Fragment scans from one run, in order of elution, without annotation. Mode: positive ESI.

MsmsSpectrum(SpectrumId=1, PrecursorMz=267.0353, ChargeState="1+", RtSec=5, mz=np.array([73.0473, 91.0578, 110.0712, 146.8799, 212.0186, 228.9995]), intensity=np.array([610, 999, 137, 134, 128, 300]))

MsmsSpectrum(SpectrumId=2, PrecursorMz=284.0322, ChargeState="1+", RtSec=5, mz=np.array([61.9228, 69.9934, 72.9377, 73.0475, 91.0580, 93.0551, 155.9747, 173.9844, 206.8476, 229.8634, 261.0409, 268.0213, 268.9956, 269.9782, 270.0014]), intensity=np.array([107, 128, 121, 153, 291, 132, 151, 105, 128, 148, 510, 144, 134, 999, 442]))

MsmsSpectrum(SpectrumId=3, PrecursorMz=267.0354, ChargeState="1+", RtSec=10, mz=np.array([73.0473, 91.0579, 229.0011, 252.9844, 265.0195, 267.0319]), intensity=np.array([661, 999, 512, 255, 204, 237]))

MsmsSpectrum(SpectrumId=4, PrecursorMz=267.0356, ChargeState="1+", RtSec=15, mz=np.array([55.0187, 73.0472, 77.0623, 78.9046, 91.0578, 220.9972, 229.0008, 249.0509, 252.9827]), intensity=np.array([225, 863, 205, 175, 999, 176, 284, 320, 312]))

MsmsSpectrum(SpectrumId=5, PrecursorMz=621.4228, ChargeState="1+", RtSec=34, mz=np.array([74.0970, 147.1856, 183.1623, 185.1594]), intensity=np.array([999, 90, 477, 116]))

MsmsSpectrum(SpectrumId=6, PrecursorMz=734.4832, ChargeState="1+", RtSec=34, mz=np.array([74.0970, 147.1856, 183.1623, 185.1593]), intensity=np.array([999, 134, 501, 486]))

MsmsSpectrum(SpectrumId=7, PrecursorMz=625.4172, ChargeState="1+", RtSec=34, mz=np.array([74.0971, 75.1004, 147.1856, 183.1624, 185.1593]), intensity=np.array([999, 38, 88, 240, 350]))

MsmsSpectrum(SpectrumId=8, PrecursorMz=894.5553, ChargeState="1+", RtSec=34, mz=np.array([74.0971, 147.1857, 183.1624, 185.1593, 292.2275, 294.2249, 401.2941, 403.2915, 405.2887]), intensity=np.array([857, 170, 999, 351, 57, 60, 159, 236, 48]))

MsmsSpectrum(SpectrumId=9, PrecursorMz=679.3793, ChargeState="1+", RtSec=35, mz=np.array([74.0971, 96.0787, 132.0552, 134.0524, 147.1857, 183.1624, 185.1591, 205.1442, 207.1405, 241.1199, 243.1181, 303.3335, 350.1851, 352.1834]), intensity=np.array([640, 84, 999, 214, 41, 210, 68, 159, 37, 106, 81, 71, 65, 67]))

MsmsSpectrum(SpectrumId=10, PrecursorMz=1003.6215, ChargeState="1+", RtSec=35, mz=np.array([74.0971, 147.1856, 183.1624, 185.1595, 219.1231, 292.2276, 294.2231, 303.3268, 401.2937, 403.2915, 405.2881]), intensity=np.array([576, 162, 999, 315, 96, 49, 39, 30, 275, 291, 51]))

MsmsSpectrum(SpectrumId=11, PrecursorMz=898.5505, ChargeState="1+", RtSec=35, mz=np.array([74.0970, 75.1002, 147.1853, 183.1623, 184.1660, 185.1593, 186.1625, 217.8952, 303.3522, 401.2940, 403.2910, 405.2865, 884.4553]), intensity=np.array([999, 42, 194, 717, 57, 660, 32, 234, 33, 34, 166, 166, 32]))

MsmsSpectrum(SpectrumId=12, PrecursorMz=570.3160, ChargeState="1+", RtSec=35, mz=np.array([74.0971, 96.0789, 132.0552, 134.0525, 164.1349, 183.1617, 185.1593, 205.1439, 241.1204, 303.3383]), intensity=np.array([712, 171, 999, 284, 32, 62, 36, 82, 50, 42]))

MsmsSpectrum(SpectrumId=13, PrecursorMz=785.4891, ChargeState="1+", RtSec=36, mz=np.array([74.0971, 147.1854, 183.1624, 185.1591, 292.2287, 294.2245, 303.3163, 401.2941, 403.2899]), intensity=np.array([999, 114, 827, 310, 48, 47, 46, 68, 95]))

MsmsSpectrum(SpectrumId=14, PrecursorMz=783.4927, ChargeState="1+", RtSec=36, mz=np.array([74.0971, 147.1854, 183.1625, 185.1594, 222.1481, 292.2284, 401.2932, 403.2905]), intensity=np.array([827, 121, 999, 135, 56, 61, 76, 46]))

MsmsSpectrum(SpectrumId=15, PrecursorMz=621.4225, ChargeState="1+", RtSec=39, mz=np.array([74.0971, 147.1857, 183.1624, 185.1593]), intensity=np.array([999, 90, 478, 114]))

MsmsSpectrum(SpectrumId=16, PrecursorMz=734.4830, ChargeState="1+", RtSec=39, mz=np.array([74.0971, 147.1857, 183.1624, 185.1593]), intensity=np.array([999, 128, 497, 472]))

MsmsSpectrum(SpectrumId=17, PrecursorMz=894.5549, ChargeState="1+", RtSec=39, mz=np.array([74.0971, 147.1857, 183.1624, 185.1593, 292.2275, 294.2253, 401.2940, 403.2915, 405.2900]), intensity=np.array([877, 180, 999, 328, 63, 47, 166, 237, 50]))

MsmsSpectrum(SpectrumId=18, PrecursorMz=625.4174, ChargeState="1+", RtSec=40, mz=np.array([74.0971, 75.1004, 147.1857, 183.1624, 185.1593]), intensity=np.array([999, 36, 88, 237, 329]))

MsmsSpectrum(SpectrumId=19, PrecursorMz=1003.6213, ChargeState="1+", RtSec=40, mz=np.array([74.0971, 147.1857, 183.1624, 185.1594, 292.2285, 294.2257, 401.2943, 403.2914, 405.2885]), intensity=np.array([665, 180, 999, 268, 72, 47, 293, 306, 57]))

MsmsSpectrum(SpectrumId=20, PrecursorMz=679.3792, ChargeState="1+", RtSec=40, mz=np.array([74.0971, 96.0790, 132.0552, 134.0522, 147.1855, 183.1627, 185.1590, 205.1449, 217.8952, 241.1208, 243.1184, 303.3424, 350.1877, 352.1825]), intensity=np.array([628, 87, 999, 206, 43, 233, 60, 153, 154, 111, 46, 35, 57, 64]))

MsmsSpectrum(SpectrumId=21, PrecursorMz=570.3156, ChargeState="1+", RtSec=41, mz=np.array([74.0970, 96.0786, 132.0553, 134.0523, 141.1116, 183.1616, 205.1201, 205.1417, 241.1207, 243.1179, 303.3354]), intensity=np.array([671, 125, 999, 251, 33, 66, 34, 60, 54, 37, 37]))

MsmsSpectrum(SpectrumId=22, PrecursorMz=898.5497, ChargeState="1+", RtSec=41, mz=np.array([74.0971, 75.1006, 147.1860, 183.1624, 184.1659, 185.1595, 294.2243, 337.6616, 401.2897, 403.2919, 405.2859, 407.2819, 421.0734, 761.2289, 794.5844]), intensity=np.array([999, 42, 183, 776, 45, 759, 62, 31, 34, 190, 194, 39, 36, 31, 31]))

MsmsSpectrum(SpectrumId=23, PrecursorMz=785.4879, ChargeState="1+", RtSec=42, mz=np.array([74.0970, 147.1853, 183.1624, 185.1593, 292.2279, 294.2248, 303.3117, 303.3516, 401.2939, 403.2897]), intensity=np.array([999, 188, 979, 316, 48, 53, 49, 46, 40, 92]))

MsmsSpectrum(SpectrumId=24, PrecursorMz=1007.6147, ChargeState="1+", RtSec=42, mz=np.array([74.0971, 103.0906, 147.1856, 183.1628, 184.1646, 185.1595, 401.2945, 403.2917, 405.2892, 639.8339]), intensity=np.array([897, 59, 169, 999, 105, 703, 74, 422, 328, 66]))

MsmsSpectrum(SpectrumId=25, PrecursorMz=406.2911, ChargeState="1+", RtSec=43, mz=np.array([74.0971, 75.1002, 198.1609, 218.7606]), intensity=np.array([999, 286, 50, 112]))

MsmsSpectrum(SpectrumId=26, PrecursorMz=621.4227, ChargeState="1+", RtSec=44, mz=np.array([74.0970, 147.1856, 183.1623, 185.1593]), intensity=np.array([999, 90, 483, 115]))

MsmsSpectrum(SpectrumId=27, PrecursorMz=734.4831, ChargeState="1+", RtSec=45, mz=np.array([74.0971, 147.1857, 183.1623, 185.1594]), intensity=np.array([999, 123, 463, 456]))

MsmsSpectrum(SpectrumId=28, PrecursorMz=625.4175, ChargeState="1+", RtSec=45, mz=np.array([74.0971, 75.1004, 147.1855, 183.1624, 185.1594]), intensity=np.array([999, 36, 79, 251, 375]))

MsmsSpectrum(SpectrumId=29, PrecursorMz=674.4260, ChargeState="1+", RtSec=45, mz=np.array([74.0971, 147.1857, 183.1623, 185.1589, 292.2306, 303.3412]), intensity=np.array([999, 130, 764, 132, 37, 57]))

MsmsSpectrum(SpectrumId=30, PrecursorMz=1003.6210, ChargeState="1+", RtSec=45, mz=np.array([74.0971, 147.1857, 183.1624, 185.1593, 292.2276, 294.2248, 401.2938, 403.2914, 405.2856]), intensity=np.array([565, 142, 999, 261, 58, 36, 266, 262, 45]))

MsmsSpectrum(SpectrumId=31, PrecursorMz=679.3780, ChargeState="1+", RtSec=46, mz=np.array([74.0971, 96.0786, 132.0552, 134.0523, 147.1855, 183.1625, 185.1590, 205.1443, 207.1409, 241.1205, 243.1173, 350.1860, 352.1835]), intensity=np.array([624, 79, 999, 201, 33, 208, 69, 145, 33, 89, 58, 88, 60]))

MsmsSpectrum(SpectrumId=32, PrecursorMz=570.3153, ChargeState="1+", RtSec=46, mz=np.array([74.0970, 96.0789, 132.0552, 134.0524, 147.1852, 183.1628, 205.1442, 241.1214, 243.1170]), intensity=np.array([759, 123, 999, 312, 51, 90, 95, 43, 34]))

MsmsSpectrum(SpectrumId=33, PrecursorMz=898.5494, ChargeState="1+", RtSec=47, mz=np.array([74.0971, 147.1857, 183.1625, 184.1658, 185.1596, 294.2261, 296.2246, 303.3111, 303.3497, 403.2905, 405.2887, 407.2858, 622.1565]), intensity=np.array([999, 223, 876, 83, 784, 62, 45, 64, 57, 252, 222, 49, 36]))

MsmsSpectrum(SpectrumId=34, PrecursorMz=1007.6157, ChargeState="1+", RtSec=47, mz=np.array([74.0971, 100.9130, 127.9945, 147.1859, 175.8049, 183.1622, 185.1596, 291.9687, 294.2269, 303.3234, 403.2918, 405.2877]), intensity=np.array([847, 58, 58, 190, 55, 999, 689, 61, 99, 150, 380, 241]))

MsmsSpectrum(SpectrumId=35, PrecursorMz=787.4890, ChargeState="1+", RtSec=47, mz=np.array([74.0971, 99.9889, 147.1854, 162.0536, 173.8953, 183.1626, 184.1663, 185.1590, 250.9396, 261.9550, 294.2255, 370.2431, 403.2884, 405.2863, 634.4370]), intensity=np.array([999, 42, 177, 40, 44, 736, 45, 504, 52, 44, 57, 46, 49, 63, 45]))

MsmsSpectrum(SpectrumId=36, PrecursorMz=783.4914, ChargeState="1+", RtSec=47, mz=np.array([74.0970, 147.1858, 183.1623, 185.1591, 222.7894, 292.2269, 401.2947, 403.2899]), intensity=np.array([978, 155, 999, 160, 46, 66, 132, 64]))

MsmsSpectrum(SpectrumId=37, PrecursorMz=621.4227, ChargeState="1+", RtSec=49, mz=np.array([74.0970, 147.1857, 183.1623, 185.1593]), intensity=np.array([999, 88, 489, 122]))

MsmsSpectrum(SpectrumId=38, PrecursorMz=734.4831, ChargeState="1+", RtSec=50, mz=np.array([74.0970, 147.1856, 183.1624, 184.1664, 185.1593]), intensity=np.array([999, 134, 495, 32, 482]))

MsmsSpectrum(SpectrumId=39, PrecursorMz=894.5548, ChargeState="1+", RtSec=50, mz=np.array([74.0971, 147.1856, 183.1623, 185.1593, 292.2281, 294.2255, 401.2943, 403.2914, 405.2885]), intensity=np.array([825, 173, 999, 337, 52, 49, 175, 231, 45]))

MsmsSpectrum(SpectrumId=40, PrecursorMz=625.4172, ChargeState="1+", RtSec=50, mz=np.array([74.0971, 75.1005, 147.1859, 183.1625, 185.1594]), intensity=np.array([999, 37, 100, 275, 372]))

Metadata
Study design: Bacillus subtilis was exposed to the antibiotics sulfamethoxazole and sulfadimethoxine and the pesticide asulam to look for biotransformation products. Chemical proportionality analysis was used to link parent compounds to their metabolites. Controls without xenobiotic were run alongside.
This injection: run type: pooled QC
Title: ChemProp2-Xenobiotic Metabolism
Accession: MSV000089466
